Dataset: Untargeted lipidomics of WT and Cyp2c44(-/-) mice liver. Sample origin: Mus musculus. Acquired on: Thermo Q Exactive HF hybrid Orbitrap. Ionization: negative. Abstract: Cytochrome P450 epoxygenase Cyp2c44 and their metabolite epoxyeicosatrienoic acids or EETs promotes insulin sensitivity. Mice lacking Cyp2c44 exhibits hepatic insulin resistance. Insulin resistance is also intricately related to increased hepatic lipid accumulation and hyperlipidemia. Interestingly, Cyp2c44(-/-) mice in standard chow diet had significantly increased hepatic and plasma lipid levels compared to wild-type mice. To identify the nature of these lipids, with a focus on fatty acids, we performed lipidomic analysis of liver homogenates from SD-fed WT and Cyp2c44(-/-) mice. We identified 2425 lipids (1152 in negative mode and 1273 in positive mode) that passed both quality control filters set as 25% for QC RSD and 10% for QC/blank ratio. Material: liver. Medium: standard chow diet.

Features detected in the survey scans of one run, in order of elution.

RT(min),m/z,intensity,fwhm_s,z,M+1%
6.12,636.350,8.8e5,6,1,47
6.12,950.489,8.1e5,9,1,65
6.12,651.326,7.3e5,4,-,-
6.12,922.458,4.8e5,6,-,-
6.12,892.483,4.3e5,6,-,-
6.12,477.234,4.2e5,10,-,-
6.12,488.075,4.1e5,4,-,-
6.12,433.209,3.7e5,10,-,-
6.12,555.427,3.4e5,12,-,-
6.12,844.497,3.3e5,9,-,-
6.12,612.457,3.2e5,11,-,-
6.12,739.536,3.1e5,10,-,-
6.12,669.458,3.1e5,7,-,-
6.12,508.409,2.8e5,11,-,-
6.14,677.455,1.2e6,6,1,44
6.14,509.385,1.0e6,10,1,27
6.14,265.148,1.0e6,9,-,-
6.14,826.489,9.2e5,13,1,63
6.14,514.166,8.2e5,5,-,-
6.14,724.405,5.9e5,5,-,-
6.14,549.417,5.4e5,11,-,-
6.14,914.542,5.4e5,9,-,-
6.14,852.504,5.3e5,10,-,-
6.14,579.427,4.9e5,10,-,-
6.14,325.185,4.9e5,5,-,-
6.14,293.180,4.9e5,7,-,-
6.14,309.175,4.7e5,7,-,-
6.14,387.203,4.7e5,10,-,-
6.14,443.154,4.6e5,6,-,-
6.14,387.167,4.5e5,11,-,-
6.14,329.124,4.4e5,11,-,-
6.14,429.286,4.4e5,8,-,-
6.14,490.072,4.3e5,5,-,-
6.14,512.404,4.3e5,12,-,-
6.14,519.406,4.2e5,8,-,-
6.14,599.453,3.9e5,11,-,-
6.14,524.405,3.9e5,10,-,-
6.14,563.431,3.9e5,11,-,-
6.14,341.125,3.9e5,9,-,-
6.14,289.094,3.8e5,12,-,-
6.14,359.135,3.8e5,10,-,-
6.14,824.473,3.8e5,9,-,-
6.14,884.494,3.6e5,9,-,-
6.14,582.446,3.6e5,12,-,-
6.14,357.192,3.5e5,10,-,-
6.14,333.156,3.4e5,12,-,-
6.14,472.156,3.4e5,10,-,-
6.14,711.505,3.3e5,11,-,-
6.14,697.489,3.2e5,11,-,-
6.14,699.505,3.0e5,11,-,-
6.14,713.520,3.0e5,9,-,-
6.14,709.489,2.8e5,10,-,-
6.14,498.425,2.7e5,9,-,-
6.14,401.219,2.7e5,8,-,-
6.14,441.213,2.7e5,6,-,-
6.14,305.125,2.6e5,13,-,-
6.14,693.496,2.6e5,11,-,-
6.14,353.307,2.5e5,13,-,-
6.14,443.229,2.5e5,8,-,-
6.14,598.441,2.5e5,11,-,-
6.14,397.296,2.5e5,9,-,-
6.14,413.182,2.5e5,11,-,-
6.14,753.517,2.4e5,7,-,-
6.14,721.527,2.3e5,11,-,-
6.14,319.141,2.1e5,13,-,-
6.15,537.417,7.2e5,11,-,-
6.15,569.442,6.9e5,12,1,36
6.15,460.365,6.9e5,4,-,-
6.15,465.359,4.3e5,10,-,-
6.15,683.510,3.8e5,12,-,-
6.15,315.110,3.5e5,10,-,-
6.15,391.199,3.0e5,11,-,-
6.15,632.357,2.8e5,10,-,-
6.15,723.506,2.6e5,11,-,-
6.15,435.188,2.2e5,10,-,-
6.17,594.378,1.2e6,5,1,38
6.17,403.160,5.4e5,5,-,-
6.17,637.468,4.1e5,12,1,56
6.17,627.485,4.0e5,12,-,-
6.17,480.415,3.3e5,7,-,-
6.17,685.525,2.3e5,6,-,-
6.19,511.401,1.1e6,17,-,-
6.19,652.531,1.1e6,6,1,44
6.19,550.316,9.1e5,4,-,-
6.19,581.442,9.0e5,12,-,-
6.19,481.426,8.9e5,9,1,35
6.19,399.276,7.8e5,10,-,-
6.19,397.333,7.7e5,22,1,29
6.19,325.276,7.3e5,3,-,-
6.19,215.093,6.9e5,17,-,-
6.19,631.474,6.6e5,4,-,-
6.19,541.411,6.5e5,11,1,35
6.19,325.240,6.5e5,4,-,-
6.19,259.119,5.5e5,99,-,-
6.19,213.077,4.1e5,21,-,-
6.19,681.494,3.9e5,22,-,-
6.19,201.077,3.3e5,103,-,-
6.19,922.532,3.3e5,6,-,-
6.19,257.140,3.2e5,6,-,-
6.19,501.344,2.9e5,5,-,-
6.19,269.212,2.8e5,6,-,-
6.19,946.531,2.5e5,7,-,-
6.19,341.234,2.4e5,7,-,-
6.19,269.176,2.4e5,7,-,-
6.19,217.108,2.4e5,17,-,-
6.19,287.151,2.3e5,13,-,-
6.19,385.297,2.2e5,19,-,-
6.19,247.119,2.1e5,24,-,-
6.19,301.167,2.0e5,6,-,-
6.19,551.396,1.9e5,13,-,-
6.19,291.145,1.8e5,11,-,-
6.19,741.552,1.8e5,12,-,-
6.19,608.461,1.8e5,6,-,-
6.19,259.155,1.7e5,8,-,-
6.19,231.124,1.7e5,7,-,-
6.21,313.276,1.5e6,8,1,19
6.21,455.375,1.2e6,19,1,31
6.21,357.266,7.8e5,4,-,-
6.21,227.202,7.6e5,4,-,-
6.21,273.135,7.1e5,20,-,-
6.21,453.289,4.2e5,3,-,-
6.21,441.397,4.0e5,6,-,-
6.21,411.276,3.8e5,7,-,-
6.21,239.093,2.4e5,9,-,-
6.21,213.114,2.1e5,17,-,-
6.21,215.129,2.0e5,8,-,-
6.23,417.315,4.3e5,5,-,-
6.24,416.318,5.0e5,5,-,-
6.24,725.483,4.2e5,7,-,-
6.24,890.541,3.4e5,8,-,-
6.24,852.561,2.4e5,6,-,-
6.24,981.520,1.6e5,4,-,-
6.26,1003.674,9.9e5,4,-,-
6.26,383.355,8.2e5,7,1,33
6.29,558.334,1.3e6,7,1,30
6.30,571.744,8.7e5,5,-,-
6.30,612.350,5.2e5,5,-,-
6.32,450.299,1.3e6,5,1,41
6.32,631.474,1.2e6,5,1,48
6.32,299.224,7.6e5,8,-,-
6.32,469.353,6.1e5,8,1,29
6.32,341.207,5.0e5,5,-,-
6.32,522.426,2.5e5,5,-,-
6.32,201.113,2.2e5,16,-,-
6.32,443.338,2.1e5,7,-,-
6.34,439.344,5.9e5,7,1,35
6.34,453.322,3.4e5,12,-,-
6.34,808.478,3.1e5,5,-,-
6.34,711.542,1.9e5,11,-,-
6.34,580.466,1.8e5,11,-,-
6.34,802.488,1.7e5,8,-,-
6.34,811.495,1.6e5,5,-,-
6.36,463.380,1.4e6,6,1,34
6.36,583.457,7.4e5,10,-,-
6.36,611.453,5.1e5,11,-,-
6.36,409.333,4.2e5,20,-,-
6.36,579.427,4.1e5,7,-,-
6.36,429.286,4.0e5,5,-,-
6.36,311.260,2.8e5,7,-,-
6.36,538.420,2.7e5,17,-,-
6.36,255.124,2.4e5,15,-,-
6.36,495.441,2.1e5,12,-,-
6.36,363.167,2.0e5,11,-,-
6.36,569.477,1.8e5,11,-,-
6.36,868.499,1.6e5,10,-,-
6.37,469.390,1.5e6,16,1,33
6.37,652.384,1.3e6,5,1,33
6.37,666.399,1.2e6,6,1,41
6.37,353.143,1.2e6,6,1,29
6.37,295.229,7.1e5,5,-,-
6.37,582.341,4.9e5,5,-,-
6.37,576.330,1.9e5,11,-,-
6.37,834.480,1.7e5,13,-,-
6.39,521.421,5.2e5,23,-,-
6.39,635.491,5.2e5,10,-,-
6.39,471.333,4.1e5,6,-,-
6.39,1004.678,4.0e5,4,-,-
6.39,357.302,3.6e5,10,-,-
6.39,562.316,3.0e5,4,-,-
6.39,624.457,1.8e5,15,-,-
6.39,257.067,1.5e5,8,-,-
6.40,493.390,1.1e6,16,-,-
6.40,477.707,9.6e5,5,-,-
6.40,657.488,4.6e5,4,-,-
6.44,983.610,3.3e5,6,-,-
6.44,585.395,2.2e5,4,-,-
6.46,285.244,1.4e6,5,-,-
6.46,836.602,1.1e6,4,1,63
6.46,427.271,1.1e6,4,-,-
6.46,987.643,8.5e5,5,1,71
6.46,283.264,6.0e5,6,-,-
6.46,325.275,5.0e5,10,-,-
6.46,484.408,4.5e5,11,-,-
6.46,784.478,4.2e5,4,-,-
6.46,533.422,4.1e5,9,-,-
6.46,494.393,3.4e5,13,-,-
6.46,325.130,2.5e5,7,-,-
6.46,528.435,2.2e5,8,-,-
6.47,659.530,1.1e6,8,-,-
6.47,593.479,1.0e6,22,1,43
